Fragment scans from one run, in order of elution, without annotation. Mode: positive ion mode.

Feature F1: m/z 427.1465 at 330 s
|ProductMz|Relative|
|---:|---:|
|97.072|2|
|171.043|3|
|309.269|75|
|310.271|14|
|311.283|4|
|324.316|4|
|427.147|100|

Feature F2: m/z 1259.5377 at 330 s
|ProductMz|Relative|
|---:|---:|
|311.285|1|
|367.129|1|
|381.146|1|
|453.176|1|
|467.190|1|
|539.211|1|
|553.225|2|
|557.217|1|
|625.242|1|
|634.269|1|
|639.253|3|
|640.265|1|
|643.261|3|
|644.258|1|
|725.302|3|
|726.301|1|
|729.297|2|
|811.339|3|
|812.344|2|
|815.332|2|
|816.341|1|
|897.380|2|
|898.391|2|
|901.374|3|
|902.384|1|
|983.414|3|
|984.418|1|
|987.415|1|
|988.414|2|
|1069.462|2|
|1070.456|1|
|1073.447|1|
|1155.490|2|
|1156.487|1|
|1159.474|1|
|1259.538|100|

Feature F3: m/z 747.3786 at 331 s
|ProductMz|Relative|
|---:|---:|
|169.110|4|
|171.051|4|
|194.986|5|
|211.063|6|
|311.287|23|
|427.140|8|
|511.342|5|
|532.316|4|
|569.288|5|
|604.544|4|
|634.268|7|
|692.220|5|
|747.375|100|

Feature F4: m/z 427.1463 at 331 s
|ProductMz|Relative|
|---:|---:|
|95.056|2|
|111.054|2|
|121.075|2|
|171.043|4|
|183.130|3|
|309.269|20|
|310.270|2|
|311.281|4|
|337.201|2|
|373.215|1|
|427.145|100|

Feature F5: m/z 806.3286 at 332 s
|ProductMz|Relative|
|---:|---:|
|155.051|7|
|173.060|4|
|195.045|3|
|281.086|14|
|299.101|5|
|311.285|4|
|315.065|6|
|360.191|3|
|367.126|13|
|368.130|4|
|385.139|10|
|401.111|5|
|427.148|3|
|453.164|8|
|454.171|5|
|469.136|4|
|471.179|6|
|532.320|6|
|539.207|14|
|557.216|3|
|625.247|7|
|641.220|4|
|643.255|4|
|668.270|7|
|668.764|4|
|677.271|3|
|677.770|3|
|711.285|9|
|713.294|3|
|720.285|4|
|754.302|4|
|754.814|6|
|763.321|4|
|797.325|4|
|803.316|7|
|806.329|100|

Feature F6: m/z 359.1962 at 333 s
|ProductMz|Relative|
|---:|---:|
|105.043|5|
|110.999|4|
|119.059|5|
|133.076|17|
|134.083|5|
|138.998|76|
|140.002|7|
|140.993|5|
|147.057|8|
|153.015|38|
|153.051|5|
|154.019|4|
|161.074|21|
|162.082|37|
|163.086|5|
|165.015|3|
|167.029|5|
|167.068|4|
|177.054|3|
|179.032|4|
|180.041|3|
|193.051|10|
|195.066|100|
|196.068|16|
|197.064|4|
|343.165|13|
|344.166|3|

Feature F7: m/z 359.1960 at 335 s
|ProductMz|Relative|
|---:|---:|
|105.042|4|
|111.000|3|
|119.059|4|
|133.077|18|
|138.997|72|
|140.001|8|
|140.994|4|
|147.056|5|
|153.014|31|
|154.018|4|
|161.074|16|
|162.082|33|
|163.086|4|
|167.033|4|
|167.068|7|
|179.033|4|
|180.040|6|
|193.050|8|
|195.065|100|
|196.069|12|
|197.064|5|
|343.163|10|

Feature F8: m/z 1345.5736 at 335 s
|ProductMz|Relative|
|---:|---:|
|155.050|1|
|281.080|1|
|367.138|1|
|539.215|1|
|553.229|2|
|557.214|2|
|634.264|2|
|639.267|3|
|640.266|1|
|643.250|3|
|725.306|4|
|726.300|2|
|729.296|3|
|811.344|3|
|812.340|2|
|815.331|2|
|816.342|1|
|897.377|3|
|898.374|1|
|901.372|2|
|902.380|1|
|983.425|1|
|984.417|1|
|987.406|2|
|1069.442|1|
|1070.458|1|
|1155.499|3|
|1159.493|1|
|1241.536|1|
|1345.576|100|

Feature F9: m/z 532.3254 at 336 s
|ProductMz|Relative|
|---:|---:|
|102.062|29|
|109.075|9|
|229.141|11|
|311.284|100|
|312.288|41|
|421.227|24|
|529.346|9|
|530.264|11|
|532.324|43|

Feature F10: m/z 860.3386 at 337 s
|ProductMz|Relative|
|---:|---:|
|281.083|15|
|303.071|36|
|367.129|26|
|385.149|7|
|389.111|55|
|390.116|13|
|453.171|14|
|471.182|10|
|475.153|53|
|476.158|7|
|493.168|8|
|539.205|10|
|561.190|36|
|562.197|7|
|625.249|7|
|645.247|8|
|647.223|20|
|649.235|8|
|688.259|15|
|688.753|9|
|689.258|7|
|689.769|7|
|711.281|7|
|729.298|7|
|731.278|30|
|731.785|19|
|732.288|8|
|733.262|17|
|774.297|8|
|774.808|12|
|775.306|6|
|797.327|11|
|817.318|24|
|817.811|14|
|818.325|19|
|860.336|100|

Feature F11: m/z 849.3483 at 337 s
|ProductMz|Relative|
|---:|---:|
|155.047|8|
|169.113|10|
|231.152|6|
|281.087|13|
|299.098|8|
|324.222|4|
|367.131|15|
|368.134|4|
|385.139|9|
|401.102|4|
|409.207|6|
|437.198|5|
|438.347|4|
|441.303|6|
|453.169|13|
|454.171|4|
|469.134|5|
|471.177|11|
|472.179|4|
|480.327|5|
|487.141|5|
|539.208|13|
|550.290|5|
|555.164|5|
|557.227|5|
|625.248|13|
|643.261|5|
|644.026|4|
|711.289|9|
|720.290|5|
|720.788|4|
|754.302|10|
|797.329|6|
|798.326|5|
|806.318|4|
|849.344|100|

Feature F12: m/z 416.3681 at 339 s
|ProductMz|Relative|
|---:|---:|
|88.046|4|
|114.064|8|
|132.077|64|
|133.081|7|
|150.090|5|
|283.253|3|
|311.284|100|
|312.287|29|
|416.368|18|

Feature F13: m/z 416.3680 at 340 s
|ProductMz|Relative|
|---:|---:|
|88.046|6|
|114.065|8|
|132.078|78|
|133.082|7|
|150.091|8|
|283.254|3|
|311.284|100|
|312.288|23|
|373.180|4|
|416.369|22|

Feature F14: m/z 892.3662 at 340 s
|ProductMz|Relative|
|---:|---:|
|155.049|13|
|281.085|9|
|299.097|3|
|367.131|17|
|384.224|2|
|385.139|4|
|401.103|3|
|453.172|15|
|454.172|3|
|471.181|9|
|487.146|3|
|521.314|2|
|522.311|3|
|523.475|7|
|539.208|9|
|540.208|4|
|555.179|4|
|557.226|3|
|593.549|2|
|625.242|9|
|643.255|3|
|711.285|8|
|720.299|4|
|720.795|3|
|729.295|3|
|754.307|4|
|754.795|3|
|763.312|5|
|764.307|3|
|797.319|6|
|797.818|4|
|807.334|3|
|840.337|3|
|849.341|4|
|883.372|2|
|892.364|100|

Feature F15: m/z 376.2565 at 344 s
|ProductMz|Relative|
|---:|---:|
|86.030|22|
|116.033|3|
|117.044|18|
|119.059|72|
|120.063|11|
|129.044|4|
|131.061|17|
|138.070|3|
|145.078|100|
|146.082|12|
|157.080|6|
|159.095|47|
|160.096|3|
|169.064|3|
|185.114|7|
|343.163|3|
|358.186|4|
|376.256|6|

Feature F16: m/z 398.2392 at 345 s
|ProductMz|Relative|
|---:|---:|
|297.268|3|
|311.285|2|
|396.165|2|
|396.221|2|
|398.238|100|

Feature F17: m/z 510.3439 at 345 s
|ProductMz|Relative|
|---:|---:|
|234.055|12|
|252.065|4|
|311.285|100|
|312.288|27|
|510.338|4|

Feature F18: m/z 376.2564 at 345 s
|ProductMz|Relative|
|---:|---:|
|86.030|18|
|91.026|9|
|117.043|21|
|119.060|100|
|120.062|7|
|131.060|14|
|133.078|8|
|142.055|3|
|143.061|8|
|145.078|69|
|146.081|11|
|157.082|4|
|159.095|44|
|160.098|8|
|165.056|3|
|181.050|4|
|185.110|6|
|195.065|8|
|204.158|4|
|211.064|3|
|245.046|8|
|301.115|11|
|302.121|4|
|343.166|6|
|358.191|11|
|360.200|3|
|376.257|7|

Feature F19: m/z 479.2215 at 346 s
|ProductMz|Relative|
|---:|---:|
|105.006|100|
|106.010|8|
|133.077|5|
|138.997|29|
|140.002|4|
|147.059|3|
|153.014|16|
|161.075|10|
|162.082|10|
|163.091|6|
|193.048|8|
|195.065|98|
|196.069|13|
|197.064|4|
|217.052|3|
|227.035|5|
|229.069|12|
|230.025|11|
|245.048|65|
|246.051|10|
|247.048|4|
|273.122|3|
|301.116|24|
|302.118|7|
|329.189|4|
|357.177|3|
|423.155|4|

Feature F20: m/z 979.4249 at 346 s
|ProductMz|Relative|
|---:|---:|
|367.129|4|
|453.170|4|
|501.204|100|
|502.208|30|
|503.207|9|

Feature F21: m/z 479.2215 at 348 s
|ProductMz|Relative|
|---:|---:|
|105.006|97|
|106.009|6|
|133.077|4|
|138.998|28|
|140.001|4|
|153.015|15|
|161.074|7|
|162.082|11|
|167.031|3|
|193.048|4|
|195.065|100|
|196.069|12|
|197.065|4|
|227.037|5|
|229.071|9|
|230.024|8|
|245.048|65|
|246.052|12|
|301.114|19|
|302.119|4|
|329.184|5|
|423.156|5|

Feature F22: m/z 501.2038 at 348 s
|ProductMz|Relative|
|---:|---:|
|105.005|11|
|163.054|5|
|195.065|5|
|203.088|5|
|395.155|11|
|396.156|7|
|498.286|13|
|499.298|5|
|501.204|100|

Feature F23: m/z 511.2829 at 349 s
|ProductMz|Relative|
|---:|---:|
|207.117|10|
|234.053|100|
|235.059|18|
|236.048|6|
|252.065|35|
|253.069|4|
|256.252|4|
|299.186|5|
|300.196|9|
|311.285|3|
|327.130|21|
|328.133|7|
|332.182|3|
|511.281|9|

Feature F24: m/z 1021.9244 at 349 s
|ProductMz|Relative|
|---:|---:|
|155.051|7|
|156.050|2|
|259.103|2|
|281.090|3|
|367.128|4|
|385.138|4|
|448.298|2|
|453.171|5|
|471.175|4|
|539.212|5|
|557.219|5|
|625.242|2|
|626.248|2|
|643.250|4|
|711.285|3|
|797.325|5|
|798.326|2|
|840.340|2|
|840.845|2|
|841.344|3|
|849.839|2|
|850.349|2|
|883.359|4|
|883.860|3|
|892.376|2|
|892.865|2|
|926.384|3|
|926.874|4|
|935.388|2|
|969.399|4|
|969.902|3|
|970.392|2|
|978.410|3|
|1019.413|2|
|1019.460|2|
|1021.923|100|

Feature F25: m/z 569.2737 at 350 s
|ProductMz|Relative|
|---:|---:|
|110.045|2|
|129.079|2|
|149.073|9|
|150.077|3|
|165.049|2|
|193.050|7|
|195.064|9|
|196.070|2|
|211.062|14|
|284.282|3|
|303.075|15|
|307.101|3|
|327.171|4|
|331.072|2|
|332.085|5|
|349.084|5|
|358.188|3|
|359.200|3|
|360.149|5|
|363.164|3|
|373.121|7|
|377.151|3|
|389.150|7|
|405.149|8|
|513.210|17|
|514.216|8|
|515.208|3|
|552.276|10|
|553.274|3|
|567.196|3|
|569.275|100|

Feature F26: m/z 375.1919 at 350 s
|ProductMz|Relative|
|---:|---:|
|86.029|5|
|105.043|6|
|117.043|14|
|119.060|81|
|120.065|12|
|126.067|9|
|131.062|11|
|133.077|18|
|138.998|12|
|145.039|5|
|145.078|100|
|146.081|18|
|147.058|7|
|149.071|7|
|153.014|8|
|159.096|37|
|160.097|10|
|161.075|12|
|162.082|7|
|165.052|5|
|173.074|9|
|181.048|10|
|187.130|13|
|193.051|6|
|195.068|15|
|204.156|21|
|205.158|5|
|211.064|6|
|230.024|6|
|245.049|35|
|301.118|13|
|302.118|8|
|343.162|7|
|358.187|16|
|373.178|5|
|375.190|26|

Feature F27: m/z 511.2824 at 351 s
|ProductMz|Relative|
|---:|---:|
|207.118|14|
|225.131|4|
|234.053|100|
|235.058|24|
|236.052|5|
|252.064|32|
|253.069|7|
|256.247|4|
|299.186|7|
|300.196|4|
|327.129|26|
|328.134|6|
|332.183|6|
|511.283|16|

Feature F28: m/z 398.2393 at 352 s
|ProductMz|Relative|
|---:|---:|
|95.055|8|
|131.061|10|
|157.080|9|
|211.138|6|
|311.285|61|
|312.289|9|
|396.160|8|
|398.241|100|

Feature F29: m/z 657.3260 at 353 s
|ProductMz|Relative|
|---:|---:|
|105.006|26|
|106.009|1|
|154.992|1|
|195.064|1|
|211.062|6|
|212.066|1|
|535.288|1|
|601.262|4|
|602.267|2|
|640.322|6|
|641.328|3|
|642.323|1|
|657.325|100|

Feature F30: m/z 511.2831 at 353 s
|ProductMz|Relative|
|---:|---:|
|207.119|21|
|225.132|4|
|234.053|100|
|235.058|28|
|236.052|9|
|244.149|4|
|245.099|3|
|252.064|34|
|253.072|9|
|256.248|16|
|283.252|10|
|284.259|4|
|299.185|7|
|300.193|10|
|311.284|6|
|327.129|33|
|328.135|8|
|332.186|5|
|509.239|4|
|509.292|3|
|509.330|3|
|511.285|16|

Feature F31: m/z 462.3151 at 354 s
|ProductMz|Relative|
|---:|---:|
|220.041|1|
|333.162|1|
|350.186|14|
|351.188|3|
|352.198|3|
|353.198|1|
|462.315|100|

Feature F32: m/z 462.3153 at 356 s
|ProductMz|Relative|
|---:|---:|
|238.051|1|
|333.158|1|
|350.185|14|
|351.189|4|
|352.201|2|
|462.315|100|

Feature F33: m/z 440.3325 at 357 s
|ProductMz|Relative|
|---:|---:|
|109.038|13|
|136.053|3|
|137.036|7|
|152.048|98|
|153.033|8|
|153.051|10|
|154.064|13|
|180.046|100|
|181.030|24|
|182.034|5|
|182.060|9|
|183.047|3|
|311.284|11|
|325.302|4|
|438.195|3|

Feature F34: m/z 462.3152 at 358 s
|ProductMz|Relative|
|---:|---:|
|238.053|1|
|333.159|1|
|350.185|12|
|351.187|3|
|352.201|2|
|462.314|100|

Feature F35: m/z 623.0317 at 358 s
|ProductMz|Relative|
|---:|---:|
|269.925|4|
|289.932|5|
|291.928|4|
|331.944|10|
|351.952|9|
|353.946|5|
|373.956|4|
|393.964|21|
|413.971|12|
|415.967|12|
|455.984|17|
|457.976|5|
|475.990|21|
|477.985|36|
|540.004|100|
|541.006|10|
|558.015|30|
|623.032|92|

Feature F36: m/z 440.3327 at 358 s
|ProductMz|Relative|
|---:|---:|
|81.039|4|
|109.038|15|
|110.042|4|
|137.036|9|
|152.048|99|
|153.033|9|
|153.051|10|
|154.063|10|
|180.046|100|
|181.030|23|
|182.062|7|
|183.046|3|
|311.285|22|

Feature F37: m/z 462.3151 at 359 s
|ProductMz|Relative|
|---:|---:|
|238.054|1|
|333.159|1|
|350.185|12|
|351.189|3|
|352.203|1|
|462.315|100|

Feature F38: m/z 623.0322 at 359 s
|ProductMz|Relative|
|---:|---:|
|269.925|4|
|287.937|4|
|289.931|6|
|290.915|4|
|331.944|12|
|351.951|8|
|353.948|4|
|393.965|20|
|395.959|4|
|413.973|12|
|415.966|13|
|455.984|18|
|457.979|7|
|475.989|21|
|477.986|36|
|540.004|100|
|541.007|9|
|558.016|29|
|623.032|93|

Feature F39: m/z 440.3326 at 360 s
|ProductMz|Relative|
|---:|---:|
|81.039|5|
|109.037|18|
|135.020|3|
|137.035|5|
|152.048|100|
|153.032|8|
|153.051|8|
|154.064|11|
|180.046|97|
|181.031|25|
|182.035|4|
|182.061|8|
|183.047|4|
|198.059|3|
|311.285|34|
|437.287|3|

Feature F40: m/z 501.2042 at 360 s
|ProductMz|Relative|
|---:|---:|
|171.042|9|
|195.067|11|
|197.066|7|
|211.062|19|
|395.157|21|
|396.163|6|
|501.204|100|

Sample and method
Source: Bacillus sp.
Acquired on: impact HD
Extract: SPE HLB, 100% MeOH elution
Material: culture extract of skin isolate
Medium: TSB
Setting: human skin isolate
Title: Human Skin Microbiome Isolates
